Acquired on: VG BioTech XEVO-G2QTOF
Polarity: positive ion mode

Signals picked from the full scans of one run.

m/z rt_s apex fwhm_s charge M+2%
244.083 57 6.1e3 3 1 -
325.114 57 2.7e3 3 - -
136.076 57 2.5e3 3 - -
82.029 57 1.6e3 3 - -
127.039 57 4.9e3 3 1 -
84.045 57 2.5e3 3 1 -
144.102 57 1.7e3 2 - -
229.156 58 2.2e3 3 1 -
335.075 58 1.7e3 5 - -
332.135 58 2.5e3 3 - -
308.092 58 6.5e3 3 - -
142.123 60 1.7e4 6 - -
143.126 61 1.7e3 5 1 -
128.107 78 5.7e3 2 1 -
244.081 81 2.7e3 4 - -
262.092 81 1.8e3 4 - -
308.091 84 9.3e3 6 - -
246.097 87 1.7e3 5 - -
129.018 91 1.9e3 9 - -
188.091 96 1.9e3 11 - -
142.122 105 2.7e4 4 1 -
332.135 105 3.2e3 3 1 -
175.086 107 2.3e3 3 - -
221.092 107 4.2e3 4 1 -
241.155 108 1.9e3 9 - -
121.065 109 5.4e4 5 1 1
138.091 109 1.1e4 5 1 -
132.102 112 3.5e3 3 - -
181.049 112 2.3e3 4 - -
200.164 115 4.3e3 4 - -
198.149 116 5.6e3 5 1 -
140.107 116 7.0e3 4 1 -
229.155 118 2.8e3 5 - -
188.091 118 5.1e3 3 - -
197.081 120 3.4e3 3 - -
203.082 120 6.5e3 1 - -
180.088 120 2.4e3 3 - -
221.092 121 6.6e3 3 1 3
163.039 121 2.5e3 6 - -
203.081 121 7.6e3 3 - -
175.086 121 3.9e3 3 1 -
169.105 123 1.7e3 4 - -
480.244 123 1.7e3 3 1 -
151.075 123 5.4e4 4 1 1
168.102 123 1.7e4 4 - -
383.145 124 3.1e3 3 - -
432.222 124 2.1e3 3 - -
342.141 127 3.7e3 3 1 -
181.049 127 1.9e3 5 - -
180.088 127 1.9e3 3 - -
190.050 128 2.2e3 4 - -
300.144 128 4.5e3 3 - -
163.038 130 3.1e3 4 1 -
321.095 131 2.3e3 3 1 9
371.145 133 2.0e3 3 - -
385.089 135 1.8e3 3 - -
167.070 135 3.2e3 4 - -
127.038 136 1.6e3 3 - -
166.086 137 8.6e3 3 1 -
120.080 137 4.3e3 3 1 -
361.140 138 2.1e3 2 1 -
361.137 138 2.1e3 3 - -
542.222 138 2.1e3 2 - -
198.083 139 3.1e3 5 1 -
197.080 139 2.5e4 5 - -
415.099 140 3.4e3 4 - -
137.059 140 2.0e3 5 - -
165.054 140 3.4e3 5 - -
355.149 142 1.1e4 3 1 3
182.081 142 4.2e3 3 - -
320.170 143 1.6e3 1 - -
158.117 143 1.6e3 3 1 -
402.212 145 2.4e3 4 1 -
155.033 145 2.0e3 3 - -
220.117 145 1.8e3 3 1 -
355.150 147 1.5e4 3 1 4
337.139 147 5.3e3 3 - -
182.081 147 7.2e3 3 1 -
164.070 147 2.7e3 3 1 -
481.204 148 4.2e3 3 - -
660.170 149 2.6e3 6 - -
517.134 149 1.6e3 4 - -
658.156 149 2.0e3 4 - -
158.961 149 1.8e3 21 - -
355.104 149 1.6e3 2 - -
515.119 150 1.6e3 3 - -
320.171 151 2.6e3 4 - -
206.045 153 2.4e4 3 1 -
180.102 154 2.0e3 3 1 -
335.110 155 2.7e3 3 - -
709.198 158 1.6e3 5 - -
179.034 160 2.0e3 2 1 -
193.133 160 1.6e3 2 - -
495.234 161 2.0e3 3 - -
353.087 161 1.7e3 5 - -
265.155 161 6.3e3 3 1 -
183.065 161 7.9e3 3 - -
181.049 161 2.3e3 4 - -
239.095 161 2.3e3 3 1 -
393.058 162 1.9e3 5 - -
356.106 162 3.2e3 4 - -
163.039 162 9.0e4 4 1 -
165.049 162 2.1e3 0 - -
355.102 162 1.7e4 4 - -
339.155 164 1.8e3 3 - -
307.168 166 3.7e3 3 - -
335.124 166 2.1e3 3 - -
213.076 167 2.0e3 3 1 -
188.071 168 4.1e3 3 - -
205.097 168 2.9e3 2 1 9
413.141 168 2.0e3 2 - -
152.107 169 4.4e3 3 - -
135.080 170 2.4e4 3 1 1
179.034 171 1.6e3 3 - -
691.188 171 2.9e3 4 - -
709.198 172 2.8e3 6 - -
265.151 173 2.5e3 3 - -
319.151 174 4.4e3 4 - -
775.220 176 5.9e3 3 1 -
627.156 176 3.5e3 3 1 -
465.103 176 2.8e3 4 - -
773.214 176 5.4e4 4 1 -
595.166 182 2.0e3 3 1 -
757.218 183 6.0e4 3 1 11
449.107 183 5.8e3 3 1 -
147.043 183 6.7e3 3 1 -
611.161 183 4.7e3 3 - -
318.155 183 2.0e3 3 - -
295.102 183 3.4e3 3 - -
325.113 183 2.0e3 2 - -
612.163 183 1.8e3 3 - -
647.159 183 1.8e3 2 1 -
603.169 183 1.7e3 3 - -
209.153 184 1.9e3 2 - -
190.050 184 3.2e3 4 - -
353.196 184 2.0e3 3 1 -
175.148 184 8.2e3 3 - -
191.143 185 2.3e3 3 1 -
173.132 185 2.1e3 3 - -
164.042 185 5.9e3 4 - -
355.102 185 2.5e4 3 1 4
181.085 185 5.1e3 4 1 -
163.039 185 5.8e4 4 - -
353.087 186 2.8e3 3 - -
393.058 186 2.0e3 3 1 -
757.219 189 7.1e4 3 1 11
449.107 189 3.9e3 3 - -
611.161 189 5.8e3 3 1 10
595.167 189 1.8e3 3 1 -
636.248 191 4.7e3 3 1 -
654.258 191 2.2e4 3 1 14
369.118 193 5.4e3 3 1 4
407.074 193 2.2e3 2 - -
177.054 193 5.6e4 3 1 -
195.065 194 3.4e3 3 1 -
642.293 194 1.7e3 3 - -
624.285 195 5.5e3 3 1 13
1026.430 196 2.0e3 1 - -
295.102 196 6.2e3 3 - -
403.160 196 1.6e3 2 - -
259.081 196 2.2e3 2 - -
456.072 196 1.9e3 3 - -
420.186 197 9.0e3 3 1 -
442.118 197 2.1e3 4 - -
427.143 197 2.1e3 2 1 -
265.092 197 2.6e3 2 - -
441.115 197 9.9e3 4 - -
325.139 197 5.5e3 2 1 -
448.217 197 2.3e3 4 1 -
1043.423 198 3.1e3 2 - -
1040.413 198 3.3e4 2 1 31
602.241 198 4.4e3 3 1 -
620.252 199 4.5e4 3 1 -
638.262 199 8.4e4 3 1 -
609.291 199 1.7e3 3 1 -
627.303 199 1.6e3 3 - -
640.275 200 3.8e4 3 1 -
622.262 200 1.3e4 3 1 -
642.281 200 4.0e3 3 - -
624.274 201 1.9e3 2 - -
195.065 201 2.3e3 3 - -
389.157 201 2.2e3 3 1 -
175.148 202 5.0e3 3 1 -
654.258 202 1.8e3 3 - -
173.132 202 2.4e3 4 1 -
1026.447 202 2.0e3 1 - -
191.143 202 2.0e3 5 - -
974.478 202 1.6e3 2 1 -
624.284 203 7.8e4 3 1 13
606.274 203 4.1e4 3 1 -
422.199 203 5.7e3 3 1 -
1012.491 203 3.2e3 2 1 23
427.173 203 2.0e3 3 - -
210.157 204 1.7e3 3 - -
978.378 204 2.5e3 2 - -
227.164 204 1.9e3 3 - -
209.153 204 9.9e3 3 - -
163.039 204 6.8e3 3 1 -
608.280 204 5.8e3 4 - -
656.278 205 1.9e3 2 1 -
656.270 205 1.9e3 2 1 -
438.194 206 2.4e3 3 - -
622.269 206 3.3e3 3 1 -
642.294 206 2.9e3 4 1 9
1180.520 206 2.4e3 2 - -
325.113 207 1.7e3 3 1 -
1196.515 207 2.6e3 2 1 50
595.201 207 3.1e3 3 1 -
574.271 207 2.9e3 2 1 10
295.103 207 4.1e3 3 1 -
1113.480 207 2.1e3 2 1 -
432.259 208 2.1e3 4 - -
451.158 208 1.8e3 4 1 -
225.149 208 5.9e3 3 - -
369.191 208 2.9e3 3 - -
113.060 208 1.6e3 3 - -
207.138 208 6.5e4 3 1 -
149.096 208 5.4e3 3 1 -
330.190 208 1.9e3 3 - -
387.202 209 1.1e4 3 1 -
189.127 209 6.8e3 3 1 -
161.132 209 3.8e3 3 - -
769.322 209 1.6e3 3 - -
135.117 209 2.7e3 3 - -
163.112 209 3.7e3 3 - -
425.158 209 5.5e3 4 - -
753.328 211 5.0e3 3 1 -
147.044 211 2.5e3 3 1 -
197.117 212 5.9e3 3 - -
235.181 212 3.3e4 3 - -
608.290 213 3.3e3 3 - -
236.184 213 5.7e3 3 - -
359.170 213 2.0e3 3 - -
624.284 213 1.9e3 4 - -
626.300 213 2.4e4 3 1 12
519.198 213 2.0e3 2 - -
175.148 213 2.2e3 3 1 -
485.106 215 2.4e3 3 - -
1086.419 216 2.2e3 2 - -
438.195 216 1.0e4 3 1 -
622.270 216 7.1e3 3 1 -
640.280 216 2.3e4 3 1 15
401.159 216 2.2e3 2 1 11
191.143 218 1.6e3 4 - -
601.233 219 1.6e3 2 1 -
177.054 220 6.0e3 3 - -
181.086 220 2.8e3 3 1 -
551.189 221 1.8e3 4 1 -
769.324 221 3.9e3 2 1 -
455.133 222 2.0e3 2 1 -
434.203 222 2.4e3 2 - -
537.208 223 3.5e3 3 1 -
216.123 223 2.0e3 3 - -
357.145 223 1.6e3 2 - -
519.198 223 4.4e3 3 1 -
375.155 223 2.6e3 3 1 -
624.287 224 1.8e3 3 1 20
209.153 224 2.9e3 3 - -
185.081 224 2.5e3 3 - -
139.075 224 1.8e3 3 - -
688.274 224 3.1e3 3 - -
599.217 225 3.0e3 3 - -
638.266 225 2.1e3 2 1 -
549.255 225 2.3e3 2 - -
933.267 226 2.1e3 3 - -
1032.454 226 1.7e3 3 1 24
448.101 226 1.9e3 3 - -
427.152 226 1.9e3 1 - -
365.136 226 1.6e3 3 - -
620.250 226 1.8e3 4 - -
263.150 226 3.6e3 3 - -
413.222 226 2.3e3 3 - -
145.049 226 2.1e3 3 - -
163.060 226 1.7e3 3 - -
295.103 227 9.3e3 3 - -
412.219 227 1.1e4 4 - -
433.148 227 1.0e4 4 1 -
259.081 227 3.5e3 3 - -
395.192 227 2.8e3 3 1 -
427.146 227 2.5e3 2 - -
527.235 227 2.0e3 2 1 -
224.165 227 9.1e3 4 - -
440.250 227 3.0e3 4 1 -
619.238 227 1.6e3 3 2 -
265.093 227 3.3e3 2 - -
127.039 227 1.6e3 4 - -
97.028 227 1.6e3 3 - -
481.184 229 2.7e3 1 - -
523.195 229 1.7e3 2 - -
197.117 230 2.2e3 3 - -
855.332 232 3.7e3 2 1 -
856.330 232 1.6e3 2 - -
1018.471 232 2.6e3 1 1 -
624.286 232 2.8e4 2 1 14
422.200 232 1.8e4 2 1 9
606.275 233 2.1e4 2 1 -
301.180 233 1.6e3 2 1 -
365.135 233 2.6e3 2 1 -
207.138 233 1.8e3 6 - -
1234.458 233 1.6e3 1 - -
225.149 233 2.2e3 3 1 -
305.056 234 1.8e3 4 1 -
449.108 234 5.0e3 3 1 -
465.104 235 4.2e4 4 1 -
611.162 235 1.4e5 4 1 8
303.050 235 6.3e4 4 1 -
182.081 235 2.1e3 3 1 -
1228.387 235 1.9e3 3 - -
581.206 236 1.7e3 4 - -
301.035 236 1.6e3 4 - -
608.289 236 3.1e3 4 - -
1234.448 236 2.9e3 5 - -
483.239 236 1.8e3 4 - -
1227.380 236 3.0e3 3 - -
167.070 236 3.4e3 6 1 -
314.139 237 3.0e3 5 - -
599.217 237 9.5e3 5 1 -
1233.447 237 4.3e3 3 - -
139.075 237 7.3e3 6 - -
501.250 237 3.3e3 5 - -
185.081 237 7.7e3 6 - -
519.260 237 3.5e3 5 - -
371.206 239 1.6e3 3 - -
182.081 240 2.4e3 3 1 -
321.144 240 2.0e3 2 - -
225.149 242 2.4e3 4 - -
608.289 243 1.9e3 4 1 -
177.054 244 1.9e3 4 - -
175.148 244 2.9e3 3 - -
182.190 245 2.1e3 3 - -
504.252 245 2.3e3 2 - -
371.206 245 5.4e3 3 1 7
503.249 245 8.2e3 3 - -
450.112 246 2.3e3 2 1 -
595.166 246 2.0e4 3 1 8
287.055 246 1.5e4 3 - -
753.326 246 1.7e4 3 1 23
449.107 246 9.9e3 3 - -
288.058 246 2.3e3 3 - -
606.274 249 2.6e3 3 - -
624.284 250 4.0e3 3 1 8
595.167 251 8.2e4 3 1 8
287.055 251 4.5e4 3 1 3
449.108 251 3.2e4 3 1 6
433.113 251 2.7e3 3 1 -
503.251 252 9.9e3 3 1 -
209.154 252 5.7e3 4 1 -
371.207 252 5.0e3 3 - -
199.060 252 1.7e3 3 - -
1195.389 252 1.6e3 1 1 -
504.262 254 2.2e3 1 - -
565.211 254 3.1e3 4 - -
625.178 254 6.1e3 3 1 -
547.201 254 2.0e3 4 1 20
381.136 254 2.8e3 4 - -
467.243 254 2.7e3 4 - -
479.118 254 1.9e3 3 1 -
485.253 254 4.4e3 4 1 8
317.066 254 2.7e3 3 - -
1183.443 254 2.0e3 3 - -
1104.491 254 1.8e3 2 - -
583.222 255 3.1e4 4 - -
185.081 255 1.4e4 5 1 1
139.075 255 1.1e4 5 - -
1121.498 255 3.4e3 4 - -
1202.459 255 7.0e3 3 1 -
584.225 255 9.3e3 4 1 -
167.070 255 5.7e3 5 - -
1103.486 255 2.3e3 3 - -
1201.456 255 1.0e4 4 - -
590.279 255 2.1e3 3 - -
1122.501 255 1.9e3 3 - -
608.290 255 2.9e3 7 - -
423.288 256 1.9e3 3 - -
441.301 256 3.0e3 3 - -
621.364 256 2.2e3 2 1 -
603.354 256 3.1e3 3 - -
505.265 256 5.4e3 3 1 5
211.169 256 3.1e3 3 - -
373.222 257 3.8e3 3 - -
949.260 257 8.0e3 3 1 -
592.294 257 4.8e3 5 - -
371.206 257 8.6e3 3 1 -
209.153 258 1.7e4 3 1 -
610.304 258 2.4e3 3 1 -
624.284 259 2.1e3 3 1 -
606.274 260 1.7e3 3 - -
475.218 262 1.6e3 3 - -
191.143 262 6.6e3 3 1 -
562.195 262 4.4e3 3 1 8
133.101 262 3.3e3 3 - -
608.290 263 2.0e3 4 - -
626.300 264 9.1e3 3 1 -
209.153 266 9.5e3 3 - -
933.266 267 6.4e3 3 - -
371.207 267 2.5e3 3 - -
606.274 267 5.2e3 3 1 -
934.269 267 3.1e3 3 1 -
610.306 267 1.8e3 3 - -
593.297 268 1.7e3 5 - -
